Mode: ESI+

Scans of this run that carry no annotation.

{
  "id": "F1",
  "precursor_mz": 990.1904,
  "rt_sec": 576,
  "mz_array": [175.1345,313.1980,505.3335,682.8221,853.5883,987.2263,987.7152,988.2054,988.6778,990.1921],
  "intensity_array": [0.01,0.01,0.02,0.01,0.02,0.02,0.05,0.02,0.08,1.00]
}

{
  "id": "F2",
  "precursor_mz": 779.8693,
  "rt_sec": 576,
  "mz_array": [157.1177,667.4489,730.8397,731.1635,775.5237,775.8588,777.8840,778.0414,778.2018,779.8624],
  "intensity_array": [0.06,0.06,0.06,0.05,0.06,0.06,0.10,0.06,0.12,1.00]
}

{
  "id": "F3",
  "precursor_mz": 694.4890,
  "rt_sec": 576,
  "mz_array": [99.0797,108.0851,115.0739,117.0891,175.1328,233.1760,247.8270,691.4619,691.7965,692.4695],
  "intensity_array": [0.75,0.55,0.63,1.00,0.73,0.62,0.46,0.64,0.85,0.50]
}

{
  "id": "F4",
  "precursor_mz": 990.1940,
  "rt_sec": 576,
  "mz_array": [233.1761,505.3558,563.3826,679.4692,737.5446,795.5302,987.2062,987.7086,988.2131,990.1929],
  "intensity_array": [0.01,0.01,0.01,0.02,0.01,0.01,0.03,0.03,0.03,1.00]
}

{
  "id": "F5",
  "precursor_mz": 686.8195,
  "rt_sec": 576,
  "mz_array": [81.0275,117.0905,505.3328,668.1259,682.7986,683.1331,683.4752,683.7888,683.9933,684.4942],
  "intensity_array": [0.12,0.28,0.12,0.21,0.16,1.00,0.39,0.12,0.11,0.12]
}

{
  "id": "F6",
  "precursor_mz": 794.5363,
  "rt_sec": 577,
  "mz_array": [89.0571,99.0820,100.0802,117.0890,175.1329,779.8520,792.0552,792.5536,792.8784,794.5367],
  "intensity_array": [0.06,0.06,0.05,0.09,0.07,0.08,0.06,0.20,0.08,1.00]
}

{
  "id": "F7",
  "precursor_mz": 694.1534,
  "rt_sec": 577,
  "mz_array": [99.0788,108.0845,117.0887,166.1268,175.1331,233.1758,438.2889,691.4619,691.7966,692.1353],
  "intensity_array": [0.59,0.48,0.90,0.47,0.79,0.40,0.45,0.76,1.00,0.62]
}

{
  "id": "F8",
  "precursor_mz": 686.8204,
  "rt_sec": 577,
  "mz_array": [108.0848,117.0891,175.1339,667.4576,667.7874,668.1284,683.1306,683.4687,683.8058,683.9854],
  "intensity_array": [0.30,0.63,0.29,0.31,0.43,0.22,1.00,0.66,0.24,0.21]
}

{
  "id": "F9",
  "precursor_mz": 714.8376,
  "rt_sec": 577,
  "mz_array": [99.0787,117.0895,157.1192,166.1291,175.1333,389.2530,711.1460,711.4778,711.8143,714.8323],
  "intensity_array": [0.53,0.69,0.50,0.57,0.58,0.85,1.00,0.84,0.90,0.69]
}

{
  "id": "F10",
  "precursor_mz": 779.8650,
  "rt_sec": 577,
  "mz_array": [101.0952,108.0855,117.0896,137.1034,175.1300,233.1712,255.1613,777.8796,778.2057,779.8639],
  "intensity_array": [0.06,0.05,0.10,0.05,0.06,0.04,0.04,0.06,0.10,1.00]
}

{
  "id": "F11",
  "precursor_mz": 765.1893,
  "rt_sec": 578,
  "mz_array": [117.0891,161.1134,175.1313,667.4618,716.8232,761.1838,761.8376,763.1976,763.5248,765.1880],
  "intensity_array": [0.06,0.05,0.06,0.05,0.06,0.06,0.05,0.11,0.11,1.00]
}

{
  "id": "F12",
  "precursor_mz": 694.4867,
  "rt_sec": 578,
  "mz_array": [99.0783,101.0948,115.0740,117.0901,175.1332,233.1728,247.8281,691.4607,691.7942,692.1307],
  "intensity_array": [0.45,0.50,0.54,0.84,0.85,0.57,0.38,0.56,1.00,0.79]
}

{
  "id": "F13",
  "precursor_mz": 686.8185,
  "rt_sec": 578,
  "mz_array": [99.0787,108.0841,117.0898,137.1080,157.1207,667.4618,668.1297,682.7996,683.1429,683.4810],
  "intensity_array": [0.42,0.43,1.00,0.46,0.48,0.64,0.42,0.49,0.61,0.54]
}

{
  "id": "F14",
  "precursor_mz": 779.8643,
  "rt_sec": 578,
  "mz_array": [99.0799,117.0916,157.1237,175.1302,195.1485,302.2079,698.4786,777.8705,778.2227,779.8604],
  "intensity_array": [0.05,0.04,0.04,0.03,0.04,0.03,0.03,0.09,0.06,1.00]
}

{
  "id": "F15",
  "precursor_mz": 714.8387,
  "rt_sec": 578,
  "mz_array": [87.0430,99.0792,115.0737,117.0898,137.1045,505.3303,711.1428,711.4752,711.8103,714.8361],
  "intensity_array": [0.33,0.52,0.42,0.50,0.39,0.54,0.41,1.00,0.36,0.49]
}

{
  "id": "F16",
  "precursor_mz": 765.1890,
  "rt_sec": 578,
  "mz_array": [99.0780,117.0890,175.1296,389.2541,410.2520,716.8246,761.5259,763.1913,763.5410,765.1865],
  "intensity_array": [0.06,0.08,0.07,0.04,0.04,0.08,0.06,0.07,0.12,1.00]
}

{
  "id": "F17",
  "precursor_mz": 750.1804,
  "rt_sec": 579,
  "mz_array": [117.0902,137.1050,157.1197,175.1314,746.1772,746.5075,746.8377,747.5114,748.5356,750.1704],
  "intensity_array": [0.13,0.10,0.13,0.11,0.24,0.44,0.27,0.11,0.18,1.00]
}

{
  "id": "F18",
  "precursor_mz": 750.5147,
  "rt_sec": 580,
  "mz_array": [81.0301,115.0734,175.1294,233.1769,730.8314,746.5095,747.5065,747.9957,748.5151,750.5090],
  "intensity_array": [0.04,0.05,0.04,0.04,0.05,0.04,0.06,0.04,0.07,1.00]
}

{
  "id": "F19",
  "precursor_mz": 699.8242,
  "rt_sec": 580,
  "mz_array": [99.0795,108.0845,117.0896,137.1057,157.1212,166.1263,175.1324,233.1745,697.1427,697.4761],
  "intensity_array": [0.46,1.00,0.99,0.76,0.56,0.47,0.84,0.78,0.53,0.47]
}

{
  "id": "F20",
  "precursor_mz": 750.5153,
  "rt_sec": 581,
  "mz_array": [115.0723,117.0914,157.1216,166.1281,233.1752,735.4957,746.5115,747.5038,748.5275,750.5118],
  "intensity_array": [0.04,0.05,0.05,0.05,0.05,0.04,0.05,0.04,0.07,1.00]
}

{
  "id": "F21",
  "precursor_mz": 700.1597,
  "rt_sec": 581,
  "mz_array": [108.0831,117.0891,157.1207,175.1313,233.1746,447.2961,621.4273,696.8034,697.4998,700.1591],
  "intensity_array": [0.82,0.99,0.79,1.00,0.73,0.83,0.76,0.90,0.85,0.79]
}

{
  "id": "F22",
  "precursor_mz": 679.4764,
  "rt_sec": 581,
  "mz_array": [99.0785,117.0892,157.1207,175.1329,233.1734,247.1608,496.3320,677.1178,677.4548,677.7852],
  "intensity_array": [0.54,0.56,0.51,0.71,0.78,0.40,0.42,1.00,0.83,0.78]
}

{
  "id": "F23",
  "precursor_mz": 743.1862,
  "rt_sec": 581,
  "mz_array": [99.0786,117.0884,686.4632,686.8089,687.1411,687.4683,740.1580,740.4915,741.1697,741.5173],
  "intensity_array": [0.74,0.64,0.70,1.00,0.54,0.52,0.73,0.55,0.60,0.55]
}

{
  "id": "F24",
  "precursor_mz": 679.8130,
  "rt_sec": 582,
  "mz_array": [99.0788,115.0734,117.0897,137.1059,175.1327,267.1777,447.2906,676.7852,677.1190,677.4596],
  "intensity_array": [0.37,0.32,0.88,0.54,0.88,0.32,0.36,0.94,1.00,0.85]
}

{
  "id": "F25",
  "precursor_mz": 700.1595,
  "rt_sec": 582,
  "mz_array": [99.0788,108.0849,117.0892,137.1052,157.1205,389.2534,679.4628,697.5027,697.9937,700.1580],
  "intensity_array": [0.70,0.52,1.00,0.53,0.47,0.47,0.51,0.96,0.78,0.47]
}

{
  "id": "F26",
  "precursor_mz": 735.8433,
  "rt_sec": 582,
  "mz_array": [103.0750,117.0889,233.1733,505.3237,686.1274,716.4788,731.5001,732.1619,733.5109,735.8347],
  "intensity_array": [0.09,0.10,0.09,0.09,0.09,0.17,0.14,0.15,0.10,1.00]
}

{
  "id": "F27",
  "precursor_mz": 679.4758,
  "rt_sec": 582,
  "mz_array": [101.0935,108.0832,115.0738,117.0894,175.1313,233.1750,267.1757,676.7880,677.1216,677.4515],
  "intensity_array": [0.37,0.43,0.49,0.82,0.57,0.41,0.55,0.68,1.00,0.38]
}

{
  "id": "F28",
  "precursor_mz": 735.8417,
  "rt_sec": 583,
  "mz_array": [117.0914,166.1274,175.1319,233.1737,273.1793,731.8272,732.5048,732.8250,734.1796,735.8326],
  "intensity_array": [0.14,0.07,0.09,0.08,0.10,0.08,0.09,0.10,0.11,1.00]
}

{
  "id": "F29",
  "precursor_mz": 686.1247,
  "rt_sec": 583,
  "mz_array": [108.0844,117.0884,137.1043,175.1341,215.1488,233.1745,682.4684,683.4820,683.9958,686.1313],
  "intensity_array": [0.15,0.19,0.07,0.13,0.08,0.11,0.09,0.13,0.07,1.00]
}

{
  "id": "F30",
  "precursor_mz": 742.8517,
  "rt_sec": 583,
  "mz_array": [103.0730,175.1289,686.8076,687.1433,687.4701,716.8203,740.1639,740.5007,740.8283,741.1664],
  "intensity_array": [0.29,0.29,0.36,1.00,0.45,0.28,0.48,0.53,0.50,0.34]
}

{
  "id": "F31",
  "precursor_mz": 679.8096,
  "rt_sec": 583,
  "mz_array": [81.0288,115.0728,117.0896,175.1317,438.2888,467.3088,676.7923,677.1224,677.4549,677.7866],
  "intensity_array": [0.42,0.39,0.96,0.63,0.40,0.34,0.80,0.72,1.00,0.41]
}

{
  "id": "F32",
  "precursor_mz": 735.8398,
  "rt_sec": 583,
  "mz_array": [99.0772,117.0894,159.1357,215.1525,233.1772,438.2881,621.4220,731.8347,732.1642,735.8350],
  "intensity_array": [0.08,0.15,0.08,0.10,0.10,0.08,0.10,0.11,0.10,1.00]
}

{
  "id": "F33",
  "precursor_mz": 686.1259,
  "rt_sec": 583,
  "mz_array": [108.0846,115.0758,117.0898,137.1050,166.1265,175.1323,505.3388,682.4586,684.4951,686.1331],
  "intensity_array": [0.11,0.08,0.14,0.08,0.10,0.12,0.10,0.08,0.09,1.00]
}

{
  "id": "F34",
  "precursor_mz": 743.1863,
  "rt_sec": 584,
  "mz_array": [175.1327,273.1858,686.1260,686.8046,687.1364,687.4707,687.8040,740.1623,740.4949,741.5168],
  "intensity_array": [0.39,0.35,0.31,1.00,0.67,0.38,0.32,0.40,0.76,0.52]
}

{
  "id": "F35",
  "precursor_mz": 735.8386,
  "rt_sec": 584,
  "mz_array": [108.0853,117.0905,157.1196,175.1314,215.1516,233.1727,733.0149,733.8339,734.1774,735.8355],
  "intensity_array": [0.04,0.05,0.05,0.06,0.04,0.09,0.05,0.05,0.06,1.00]
}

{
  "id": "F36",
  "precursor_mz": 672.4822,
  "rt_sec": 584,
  "mz_array": [108.0834,115.0746,117.0896,175.1344,206.1412,215.1482,233.1747,389.2460,447.2917,621.4255],
  "intensity_array": [0.32,0.23,1.00,0.46,0.25,0.47,0.35,0.35,0.28,0.25]
}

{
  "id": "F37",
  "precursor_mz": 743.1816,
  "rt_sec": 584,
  "mz_array": [175.1321,453.2977,686.1307,686.4684,686.8024,687.1385,687.4667,740.4988,740.8318,741.4995],
  "intensity_array": [0.25,0.24,0.31,0.29,1.00,0.96,0.43,0.51,0.27,0.27]
}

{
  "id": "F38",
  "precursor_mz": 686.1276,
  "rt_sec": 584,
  "mz_array": [81.0293,101.0937,108.0845,115.0741,117.0895,166.1280,175.1343,683.4963,683.9999,686.1313],
  "intensity_array": [0.08,0.09,0.09,0.08,0.19,0.11,0.10,0.12,0.09,1.00]
}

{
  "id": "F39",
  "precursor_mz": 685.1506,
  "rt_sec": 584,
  "mz_array": [87.0409,101.0948,108.0848,117.0891,505.3349,621.4153,681.9463,682.1398,682.4644,683.4906],
  "intensity_array": [0.46,0.50,0.92,0.78,0.53,0.48,0.56,0.59,0.69,1.00]
}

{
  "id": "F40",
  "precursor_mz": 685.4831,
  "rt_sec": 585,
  "mz_array": [81.0282,117.0898,166.1269,175.1321,195.8030,215.1480,505.3406,682.1278,682.4678,683.4895],
  "intensity_array": [0.70,1.00,0.49,0.72,0.53,0.48,0.66,0.49,0.58,0.82]
}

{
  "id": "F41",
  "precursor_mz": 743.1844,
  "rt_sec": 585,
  "mz_array": [117.0901,467.3095,504.3303,686.4584,686.8002,687.1360,687.4733,687.8060,740.5054,740.8339],
  "intensity_array": [0.38,0.28,0.24,0.31,0.80,1.00,0.62,0.30,0.39,0.28]
}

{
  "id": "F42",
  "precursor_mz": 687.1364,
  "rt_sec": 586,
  "mz_array": [108.0843,117.0894,137.1054,166.1260,175.1324,215.1495,447.2918,563.3738,621.4171,687.1366],
  "intensity_array": [0.03,0.03,0.02,0.02,0.03,0.02,0.02,0.02,0.02,1.00]
}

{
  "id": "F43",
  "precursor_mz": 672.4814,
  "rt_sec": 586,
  "mz_array": [99.0779,108.0842,115.0726,117.0889,137.1068,175.1326,215.1476,447.3047,563.3614,670.9418],
  "intensity_array": [0.59,1.00,0.36,0.65,0.46,0.72,0.54,0.38,0.38,0.37]
}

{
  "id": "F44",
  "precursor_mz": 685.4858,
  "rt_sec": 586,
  "mz_array": [99.0788,108.0836,175.1311,195.8044,233.1776,273.1872,447.2927,563.3757,679.4655,682.4594],
  "intensity_array": [0.94,0.62,0.79,0.54,0.60,0.57,0.96,0.76,0.65,1.00]
}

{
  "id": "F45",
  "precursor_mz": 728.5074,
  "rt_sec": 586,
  "mz_array": [87.0415,115.0763,117.0892,157.1208,325.2201,409.2668,489.3296,725.4819,725.8264,726.1481],
  "intensity_array": [0.43,0.44,0.60,0.38,0.34,0.29,0.41,0.73,1.00,0.33]
}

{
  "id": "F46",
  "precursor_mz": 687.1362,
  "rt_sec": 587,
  "mz_array": [99.0785,117.0897,166.1273,175.1317,186.1245,273.1856,679.4609,685.1518,685.4792,687.1359],
  "intensity_array": [0.02,0.03,0.02,0.02,0.02,0.02,0.02,0.02,0.03,1.00]
}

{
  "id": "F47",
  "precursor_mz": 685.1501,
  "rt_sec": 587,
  "mz_array": [99.0790,108.0880,117.0891,137.1044,157.1212,175.1325,244.1634,389.2501,505.3348,683.4855],
  "intensity_array": [0.82,0.62,0.96,0.95,0.69,1.00,0.90,0.69,0.69,0.71]
}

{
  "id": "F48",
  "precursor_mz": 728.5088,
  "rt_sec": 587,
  "mz_array": [99.0785,117.0907,233.1710,453.2917,621.4068,725.4891,725.8218,726.1539,726.4836,726.8470],
  "intensity_array": [0.72,0.43,0.68,0.37,0.37,1.00,0.72,0.48,0.48,0.40]
}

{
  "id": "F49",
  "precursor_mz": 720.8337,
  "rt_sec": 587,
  "mz_array": [117.0925,175.1318,215.1464,286.8545,702.1514,716.4713,717.1614,717.5199,718.4788,718.9791],
  "intensity_array": [0.51,0.57,0.63,0.39,0.44,0.37,1.00,0.57,0.68,0.43]
}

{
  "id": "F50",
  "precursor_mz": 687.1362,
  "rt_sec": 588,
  "mz_array": [117.0896,186.1225,215.1481,267.1755,305.8717,447.2921,679.4617,685.1502,685.4821,687.1364],
  "intensity_array": [0.02,0.01,0.01,0.01,0.01,0.02,0.01,0.02,0.02,1.00]
}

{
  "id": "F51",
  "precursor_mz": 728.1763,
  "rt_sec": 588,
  "mz_array": [108.0848,117.0899,157.1225,175.1318,380.2495,395.2497,725.4844,725.8198,726.1543,726.4865],
  "intensity_array": [0.30,0.33,0.36,0.52,0.25,0.32,0.53,1.00,0.64,0.26]
}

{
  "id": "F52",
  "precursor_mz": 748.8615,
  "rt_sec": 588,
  "mz_array": [108.0824,117.0903,137.1029,166.1257,175.1321,745.1672,745.5037,745.8329,746.1684,748.8604],
  "intensity_array": [0.32,0.34,0.31,0.26,0.25,0.54,1.00,0.25,0.29,0.50]
}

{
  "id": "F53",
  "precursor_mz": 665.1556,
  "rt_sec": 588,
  "mz_array": [101.0939,108.0841,117.0894,157.1193,175.1318,233.1701,291.2191,662.7794,663.1107,663.4467],
  "intensity_array": [0.35,0.39,1.00,0.40,0.68,0.35,0.43,0.49,0.56,0.61]
}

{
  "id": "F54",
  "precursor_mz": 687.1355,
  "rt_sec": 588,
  "mz_array": [117.0900,175.1325,186.1231,247.8293,267.1759,563.3743,679.4603,685.1448,685.4804,687.1360],
  "intensity_array": [0.01,0.02,0.01,0.01,0.01,0.01,0.01,0.01,0.02,1.00]
}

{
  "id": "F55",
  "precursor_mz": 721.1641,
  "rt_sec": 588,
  "mz_array": [99.0776,115.0729,117.0891,175.1331,447.2931,701.8115,717.4953,718.4764,719.5083,721.1560],
  "intensity_array": [0.06,0.07,0.09,0.06,0.05,0.05,0.06,0.06,0.16,1.00]
}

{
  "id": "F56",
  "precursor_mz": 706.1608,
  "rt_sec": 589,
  "mz_array": [108.0845,686.8035,687.1345,701.8165,702.1496,702.4810,702.8127,703.1576,703.4870,706.1512],
  "intensity_array": [0.19,0.39,0.28,0.21,0.65,1.00,0.59,0.22,0.20,0.95]
}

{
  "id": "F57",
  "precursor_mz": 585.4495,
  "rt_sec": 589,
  "mz_array": [137.0578,273.1898,302.1867,333.1802,444.3855,529.3925,558.0169,583.3856,583.8645,585.4452],
  "intensity_array": [0.04,0.04,0.05,0.04,0.04,0.08,0.05,0.05,0.08,1.00]
}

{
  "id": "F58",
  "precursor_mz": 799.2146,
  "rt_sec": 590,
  "mz_array": [99.0772,117.0891,687.1307,750.1735,750.5113,796.0419,796.5405,797.2360,797.5523,799.2131],
  "intensity_array": [0.07,0.07,0.05,0.07,0.08,0.05,0.07,0.08,0.12,1.00]
}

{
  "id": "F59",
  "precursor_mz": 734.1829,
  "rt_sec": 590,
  "mz_array": [117.0874,175.1311,233.1758,730.1552,730.4938,730.8292,731.1750,731.4974,731.8360,734.1801],
  "intensity_array": [0.58,0.42,0.48,0.60,0.72,1.00,0.78,0.56,0.44,0.77]
}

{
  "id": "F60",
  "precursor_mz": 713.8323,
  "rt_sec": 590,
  "mz_array": [115.0742,175.1346,233.1743,273.1891,339.8912,687.4704,710.8120,711.1434,711.4813,711.8140],
  "intensity_array": [0.33,0.38,0.27,0.39,0.24,0.35,0.91,1.00,0.59,0.31]
}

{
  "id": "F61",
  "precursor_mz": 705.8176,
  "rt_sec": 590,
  "mz_array": [117.0898,409.2695,686.8078,687.1280,701.8118,702.1453,702.4800,702.8138,703.1450,705.8157],
  "intensity_array": [0.09,0.08,0.14,0.08,0.27,0.95,0.48,0.24,0.17,1.00]
}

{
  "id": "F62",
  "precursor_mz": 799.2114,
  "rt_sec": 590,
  "mz_array": [117.0870,289.1682,321.2070,389.2470,737.5029,750.1693,795.5678,797.4137,797.5524,799.2092],
  "intensity_array": [0.05,0.04,0.04,0.04,0.04,0.08,0.06,0.04,0.12,1.00]
}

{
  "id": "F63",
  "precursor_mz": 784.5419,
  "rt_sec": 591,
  "mz_array": [99.0776,730.4879,735.8397,765.5264,780.5338,781.5762,782.2715,782.5441,782.8788,784.5309],
  "intensity_array": [0.04,0.07,0.05,0.05,0.09,0.05,0.05,0.09,0.10,1.00]
}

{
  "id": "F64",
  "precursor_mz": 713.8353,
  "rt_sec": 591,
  "mz_array": [101.0934,117.0880,175.1291,247.8260,267.1783,281.8550,710.5032,710.8098,711.1421,711.4750],
  "intensity_array": [0.39,0.62,0.44,0.30,0.35,0.35,0.36,0.74,1.00,0.63]
}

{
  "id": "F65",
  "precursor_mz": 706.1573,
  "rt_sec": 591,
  "mz_array": [157.1187,686.7970,687.1357,687.4691,687.8069,688.1387,702.1385,702.4821,702.8126,706.1498],
  "intensity_array": [0.10,0.17,0.18,0.17,0.09,0.10,0.15,0.43,0.32,1.00]
}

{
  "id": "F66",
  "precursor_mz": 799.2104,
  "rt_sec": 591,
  "mz_array": [99.0762,115.0703,175.1307,233.1752,795.1956,796.5546,797.2151,797.3196,797.5563,799.2081],
  "intensity_array": [0.07,0.05,0.05,0.05,0.05,0.09,0.05,0.05,0.17,1.00]
}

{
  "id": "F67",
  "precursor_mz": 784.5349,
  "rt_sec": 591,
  "mz_array": [687.4703,730.1504,736.1702,780.2211,780.5301,781.1940,782.2778,782.5457,782.8893,784.5334],
  "intensity_array": [0.04,0.04,0.05,0.04,0.06,0.04,0.06,0.10,0.04,1.00]
}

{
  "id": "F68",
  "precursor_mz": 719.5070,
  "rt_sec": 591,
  "mz_array": [117.0891,233.1744,389.2508,505.3343,716.1476,716.4837,716.8195,717.1610,717.4776,719.5154],
  "intensity_array": [0.89,0.69,0.61,0.72,1.00,1.00,0.98,0.78,0.54,0.55]
}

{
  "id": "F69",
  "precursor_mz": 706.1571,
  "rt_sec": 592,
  "mz_array": [117.0908,175.1325,686.8014,687.1302,702.1492,702.4806,702.8123,703.4927,704.5005,706.1523],
  "intensity_array": [0.14,0.08,0.11,0.14,0.10,0.26,0.09,0.08,0.09,1.00]
}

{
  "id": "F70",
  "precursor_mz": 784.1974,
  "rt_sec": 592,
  "mz_array": [115.0734,157.1180,609.3920,637.4057,735.8279,780.1954,780.5272,780.8744,782.5423,784.1987],
  "intensity_array": [0.10,0.05,0.07,0.05,0.07,0.09,0.08,0.10,0.14,1.00]
}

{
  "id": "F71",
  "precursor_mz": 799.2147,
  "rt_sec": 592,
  "mz_array": [99.0781,157.1231,175.1325,273.1864,540.3533,686.7930,728.9844,795.1689,797.5625,799.2114],
  "intensity_array": [0.05,0.05,0.05,0.04,0.04,0.04,0.04,0.04,0.12,1.00]
}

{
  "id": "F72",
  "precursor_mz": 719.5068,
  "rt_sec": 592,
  "mz_array": [87.0415,99.0764,108.0836,117.0912,166.1283,505.3357,563.3816,716.4882,717.5269,719.5156],
  "intensity_array": [0.54,0.57,0.77,1.00,0.94,0.54,0.60,0.54,0.74,0.59]
}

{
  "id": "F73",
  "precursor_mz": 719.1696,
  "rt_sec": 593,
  "mz_array": [99.0771,108.0853,117.0894,175.1347,215.1384,233.1767,331.2108,505.3293,716.1639,716.4917],
  "intensity_array": [1.00,0.52,0.72,0.83,0.44,0.57,0.39,0.59,0.42,0.48]
}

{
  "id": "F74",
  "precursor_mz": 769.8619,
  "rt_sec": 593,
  "mz_array": [99.0759,117.0926,720.8317,765.8565,766.1983,766.5134,767.5288,768.0604,768.2016,769.8573],
  "intensity_array": [0.07,0.07,0.05,0.14,0.07,0.08,0.12,0.05,0.07,1.00]
}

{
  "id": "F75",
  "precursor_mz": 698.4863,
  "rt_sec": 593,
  "mz_array": [117.0885,175.1313,233.1714,301.2155,695.4072,695.8028,696.1285,696.4681,696.8098,696.9609],
  "intensity_array": [0.52,0.28,0.25,0.20,0.20,0.22,0.45,1.00,0.62,0.27]
}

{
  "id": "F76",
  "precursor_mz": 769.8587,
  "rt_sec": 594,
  "mz_array": [117.0897,217.1626,735.4955,750.1697,750.5132,766.1813,767.8671,768.0492,768.2023,769.8569],
  "intensity_array": [0.06,0.03,0.03,0.03,0.06,0.04,0.06,0.05,0.06,1.00]
}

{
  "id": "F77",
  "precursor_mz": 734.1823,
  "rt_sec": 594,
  "mz_array": [87.0441,99.0774,679.4744,730.4894,730.8246,731.1653,731.4967,731.8383,732.4969,734.1852],
  "intensity_array": [0.25,0.33,0.28,0.49,1.00,0.63,0.24,0.28,0.22,0.46]
}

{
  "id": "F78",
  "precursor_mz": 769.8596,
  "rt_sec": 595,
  "mz_array": [117.0914,219.1533,716.1519,720.8224,750.5059,753.4973,767.5404,767.8737,768.1978,769.8577],
  "intensity_array": [0.03,0.03,0.03,0.05,0.03,0.03,0.04,0.04,0.05,1.00]
}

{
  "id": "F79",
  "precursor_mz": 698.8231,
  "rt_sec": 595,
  "mz_array": [87.0428,99.0785,117.0901,175.1351,215.1471,408.2618,696.1324,696.4738,696.8000,697.1403],
  "intensity_array": [0.15,0.17,0.28,0.35,0.25,0.16,0.90,1.00,0.61,0.32]
}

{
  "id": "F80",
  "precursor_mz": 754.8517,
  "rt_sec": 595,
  "mz_array": [735.5014,735.8301,736.1752,750.8420,751.1805,751.5084,751.8519,752.5163,753.1957,754.8445],
  "intensity_array": [0.15,0.16,0.12,0.79,0.45,0.40,0.12,0.16,0.13,1.00]
}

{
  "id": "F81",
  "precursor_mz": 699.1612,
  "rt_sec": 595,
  "mz_array": [117.0876,380.2468,445.2778,505.3370,696.1349,696.4691,696.7117,696.8011,697.1329,697.4854],
  "intensity_array": [0.32,0.38,0.24,0.25,0.79,1.00,0.35,0.79,0.30,0.23]
}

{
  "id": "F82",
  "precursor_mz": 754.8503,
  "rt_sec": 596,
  "mz_array": [99.0784,233.1706,389.2453,735.5040,736.1866,750.8400,751.1783,751.4929,752.1783,754.8458],
  "intensity_array": [0.06,0.06,0.08,0.07,0.09,0.41,0.21,0.11,0.10,1.00]
}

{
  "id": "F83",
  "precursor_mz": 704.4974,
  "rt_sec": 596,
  "mz_array": [99.0795,108.0832,175.1333,325.2170,687.1331,701.4750,701.8071,702.1447,702.4838,704.4994],
  "intensity_array": [0.30,0.28,0.25,0.26,0.22,1.00,0.78,0.47,0.32,0.40]
}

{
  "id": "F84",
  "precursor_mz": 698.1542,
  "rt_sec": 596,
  "mz_array": [81.0286,99.0776,117.0884,247.8287,267.1750,438.2886,466.2986,495.3192,696.1311,696.4700],
  "intensity_array": [0.31,0.29,0.34,0.26,0.29,0.29,0.26,0.26,0.84,1.00]
}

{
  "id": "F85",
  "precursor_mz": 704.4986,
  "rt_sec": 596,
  "mz_array": [99.0793,108.0844,117.0882,389.2454,447.2961,701.4742,701.8107,702.1443,702.4837,704.5086],
  "intensity_array": [0.35,0.39,0.35,0.29,0.29,0.62,1.00,0.57,0.60,0.43]
}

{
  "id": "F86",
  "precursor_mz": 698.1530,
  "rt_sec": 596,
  "mz_array": [115.0740,117.0891,175.1317,267.1779,305.8710,408.2581,496.8303,695.4835,696.1343,696.4660],
  "intensity_array": [0.15,0.45,0.24,0.33,0.23,0.15,0.16,0.23,0.55,1.00]
}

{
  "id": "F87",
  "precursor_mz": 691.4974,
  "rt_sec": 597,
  "mz_array": [108.0849,117.0895,175.1319,233.1747,389.2519,687.4715,687.8071,688.1411,688.4840,689.4577],
  "intensity_array": [0.18,0.24,0.26,0.18,0.15,0.27,1.00,0.44,0.28,0.22]
}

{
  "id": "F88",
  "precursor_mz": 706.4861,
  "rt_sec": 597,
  "mz_array": [99.0785,117.0891,137.1049,175.1318,215.1456,325.2179,704.1550,704.5001,704.8368,706.4847],
  "intensity_array": [0.03,0.04,0.03,0.04,0.02,0.03,0.02,0.06,0.04,1.00]
}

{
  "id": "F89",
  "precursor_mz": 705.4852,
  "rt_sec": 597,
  "mz_array": [81.0295,99.0763,117.0900,233.1725,235.1590,389.2518,447.2921,701.8068,702.1499,705.4830],
  "intensity_array": [0.06,0.06,0.10,0.05,0.05,0.08,0.05,0.06,0.07,1.00]
}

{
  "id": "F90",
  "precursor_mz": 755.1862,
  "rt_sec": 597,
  "mz_array": [115.0755,117.0907,166.1273,175.1344,325.8916,735.4976,735.8296,751.1756,753.5180,755.1801],
  "intensity_array": [0.04,0.07,0.05,0.04,0.04,0.06,0.06,0.06,0.10,1.00]
}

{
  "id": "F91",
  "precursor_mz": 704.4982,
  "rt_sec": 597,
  "mz_array": [117.0896,166.1285,175.1318,233.1732,505.3354,701.4791,701.8077,702.1490,702.4810,704.4964],
  "intensity_array": [0.54,0.73,0.57,0.57,0.60,1.00,0.87,0.76,0.69,0.85]
}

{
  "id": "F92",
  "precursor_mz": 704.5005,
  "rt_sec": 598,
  "mz_array": [108.0841,137.1066,157.1218,186.1261,233.1740,447.2928,701.4783,701.8124,702.1509,704.4974],
  "intensity_array": [0.50,0.50,0.43,0.53,0.70,0.46,0.68,1.00,0.53,1.00]
}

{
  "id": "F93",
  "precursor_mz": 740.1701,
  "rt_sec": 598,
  "mz_array": [686.7944,687.1432,721.1544,736.1678,736.5021,736.8326,737.1787,737.5037,738.5450,740.1644],
  "intensity_array": [0.21,0.16,0.26,0.92,1.00,0.49,0.20,0.25,0.21,0.62]
}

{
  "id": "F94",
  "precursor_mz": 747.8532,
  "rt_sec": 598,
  "mz_array": [117.0879,331.2323,687.4647,744.1689,744.5024,744.6010,744.8362,745.1596,745.5057,746.1623],
  "intensity_array": [0.47,0.40,0.30,0.32,0.34,0.62,0.39,0.56,1.00,0.44]
}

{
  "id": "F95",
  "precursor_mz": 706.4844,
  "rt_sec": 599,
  "mz_array": [117.0893,137.1067,175.1317,215.1441,409.2668,703.5068,704.1649,704.5056,704.8354,706.4846],
  "intensity_array": [0.03,0.02,0.02,0.02,0.02,0.02,0.01,0.05,0.02,1.00]
}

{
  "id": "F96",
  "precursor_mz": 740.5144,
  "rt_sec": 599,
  "mz_array": [117.0869,496.3299,720.8287,721.1583,721.4887,736.5004,737.1614,737.4838,738.5556,740.5127],
  "intensity_array": [0.19,0.19,0.25,0.48,0.19,0.28,0.20,0.19,0.19,1.00]
}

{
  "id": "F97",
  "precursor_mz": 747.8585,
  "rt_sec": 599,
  "mz_array": [117.0901,179.1187,460.3045,721.4924,721.8394,744.6145,744.8442,745.1656,745.4870,745.8422],
  "intensity_array": [0.43,0.41,0.38,0.66,0.34,0.37,0.58,1.00,0.33,0.59]
}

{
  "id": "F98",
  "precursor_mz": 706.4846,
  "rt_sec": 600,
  "mz_array": [108.0836,117.0900,166.1266,175.1326,215.1478,233.1727,325.2181,704.5015,704.8320,706.4838],
  "intensity_array": [0.01,0.02,0.01,0.02,0.01,0.02,0.03,0.05,0.03,1.00]
}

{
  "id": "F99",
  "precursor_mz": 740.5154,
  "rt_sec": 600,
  "mz_array": [99.0793,621.4249,720.8239,721.1602,736.5043,736.8409,737.5085,737.8333,738.5176,740.5043],
  "intensity_array": [0.08,0.08,0.15,0.09,0.21,0.11,0.15,0.10,0.14,1.00]
}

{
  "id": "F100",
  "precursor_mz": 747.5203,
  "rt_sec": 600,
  "mz_array": [117.0896,511.3320,721.1637,721.8279,743.6002,744.4842,744.6089,744.8329,745.1654,745.4954],
  "intensity_array": [0.35,0.25,0.33,0.25,0.32,0.25,0.25,0.42,1.00,0.42]
}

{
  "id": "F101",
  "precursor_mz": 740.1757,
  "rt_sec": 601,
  "mz_array": [117.0907,720.8165,721.1652,735.8283,736.1674,736.4969,736.8325,737.5083,738.5502,740.1658],
  "intensity_array": [0.09,0.13,0.12,0.10,0.21,0.28,0.16,0.07,0.16,1.00]
}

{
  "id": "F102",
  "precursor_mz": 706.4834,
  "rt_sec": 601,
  "mz_array": [117.0895,175.1333,206.1366,233.1761,244.1642,409.2624,704.1749,704.5018,704.8271,706.4840],
  "intensity_array": [0.02,0.02,0.01,0.01,0.01,0.01,0.01,0.05,0.03,1.00]
}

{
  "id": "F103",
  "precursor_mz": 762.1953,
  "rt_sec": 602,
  "mz_array": [101.0695,705.8156,706.1481,706.4850,706.8186,707.1459,707.4772,759.5137,759.8494,760.5082],
  "intensity_array": [0.16,0.14,1.00,0.93,0.88,0.23,0.18,0.14,0.14,0.14]
}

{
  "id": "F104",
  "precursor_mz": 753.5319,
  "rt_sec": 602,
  "mz_array": [115.0743,137.1064,166.1274,706.1423,706.4800,749.8372,750.1793,750.5090,750.8410,753.5243],
  "intensity_array": [0.35,0.30,0.26,0.26,0.26,0.61,1.00,0.91,0.59,0.94]
}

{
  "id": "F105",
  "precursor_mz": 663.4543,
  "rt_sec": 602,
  "mz_array": [307.1118,383.1517,439.2055,495.2698,496.2690,551.3305,552.3319,607.4018,661.4494,663.4559],
  "intensity_array": [0.22,0.23,0.66,0.75,0.61,0.83,0.24,0.30,0.22,1.00]
}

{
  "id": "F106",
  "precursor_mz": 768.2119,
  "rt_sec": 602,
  "mz_array": [87.0397,101.0692,108.0840,721.1607,764.1882,764.5208,764.8558,765.5128,766.5096,768.2092],
  "intensity_array": [0.30,0.39,0.33,0.26,0.33,0.62,0.91,0.44,0.41,1.00]
}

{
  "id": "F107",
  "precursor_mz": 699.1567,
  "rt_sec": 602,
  "mz_array": [117.0888,186.1223,248.1641,267.1761,305.8691,409.2636,438.2858,447.2898,467.8115,496.3300],
  "intensity_array": [0.51,0.52,0.60,0.89,0.60,0.57,1.00,0.70,0.46,0.69]
}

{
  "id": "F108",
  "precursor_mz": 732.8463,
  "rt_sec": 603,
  "mz_array": [409.2727,467.3110,706.4869,706.8277,729.4943,729.8235,730.1607,730.4926,730.8240,731.1592],
  "intensity_array": [0.21,0.19,0.35,0.21,0.23,0.25,1.00,0.86,0.68,0.33]
}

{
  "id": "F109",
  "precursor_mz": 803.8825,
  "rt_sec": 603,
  "mz_array": [563.3787,621.4373,784.5432,799.5445,799.8738,800.1884,801.2187,801.5533,802.2164,803.8774],
  "intensity_array": [0.11,0.08,0.07,0.11,0.32,0.14,0.12,0.08,0.08,1.00]
}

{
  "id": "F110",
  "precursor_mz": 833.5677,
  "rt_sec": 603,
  "mz_array": [173.0785,433.2872,707.1546,721.4825,751.2296,779.1954,784.2037,830.2172,831.2530,833.5744],
  "intensity_array": [0.80,0.07,0.10,0.07,0.07,0.12,0.14,0.08,0.11,1.00]
}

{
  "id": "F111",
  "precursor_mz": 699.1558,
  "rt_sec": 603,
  "mz_array": [117.0891,247.8315,267.1766,305.8715,380.2468,409.2646,409.7746,438.2839,467.3081,496.3290],
  "intensity_array": [0.71,0.71,0.62,0.74,0.63,0.56,0.55,1.00,0.68,0.59]
}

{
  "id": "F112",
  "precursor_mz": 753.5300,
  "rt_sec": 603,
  "mz_array": [87.0543,117.0892,157.1227,389.2530,706.1462,749.8334,750.1740,750.5115,751.1826,753.5266],
  "intensity_array": [0.56,0.46,0.38,0.36,0.41,0.62,1.00,0.91,0.37,0.90]
}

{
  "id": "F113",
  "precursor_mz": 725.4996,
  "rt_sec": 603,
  "mz_array": [495.2684,551.3296,663.4542,685.4367,686.4398,687.4403,721.4923,721.8293,722.1622,725.4948],
  "intensity_array": [0.12,0.09,0.12,1.00,0.45,0.12,0.26,0.23,0.13,0.14]
}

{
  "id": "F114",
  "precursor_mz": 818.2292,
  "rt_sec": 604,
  "mz_array": [409.2648,551.7064,706.1481,814.2148,814.5623,814.8813,815.0634,816.2265,816.5674,818.2227],
  "intensity_array": [0.08,0.08,0.13,0.12,0.18,0.10,0.11,0.07,0.16,1.00]
}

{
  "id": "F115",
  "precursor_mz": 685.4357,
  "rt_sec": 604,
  "mz_array": [117.0902,137.1033,157.1221,175.1318,262.1978,681.8020,682.1293,682.4776,682.9844,685.4368],
  "intensity_array": [0.01,0.01,0.01,0.01,0.01,0.01,0.01,0.01,0.01,1.00]
}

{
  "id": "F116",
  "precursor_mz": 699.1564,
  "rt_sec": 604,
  "mz_array": [99.0795,117.0892,247.8295,267.1735,305.8692,380.2426,409.2687,409.7719,467.3031,496.3291],
  "intensity_array": [0.65,0.75,1.00,0.58,0.82,0.53,0.59,0.52,0.81,0.57]
}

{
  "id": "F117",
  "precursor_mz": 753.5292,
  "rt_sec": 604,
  "mz_array": [215.1496,685.4324,706.1524,749.4985,749.8359,750.1777,750.5154,750.8568,751.1814,753.5266],
  "intensity_array": [0.48,0.27,0.29,0.25,0.70,1.00,0.51,0.32,0.42,0.41]
}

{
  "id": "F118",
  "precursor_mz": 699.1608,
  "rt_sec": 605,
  "mz_array": [117.0887,247.8286,248.1636,267.1770,286.8595,409.2680,438.2872,467.3109,525.3513,696.4759],
  "intensity_array": [0.53,1.00,0.55,0.53,0.43,0.56,0.61,0.58,0.59,0.56]
}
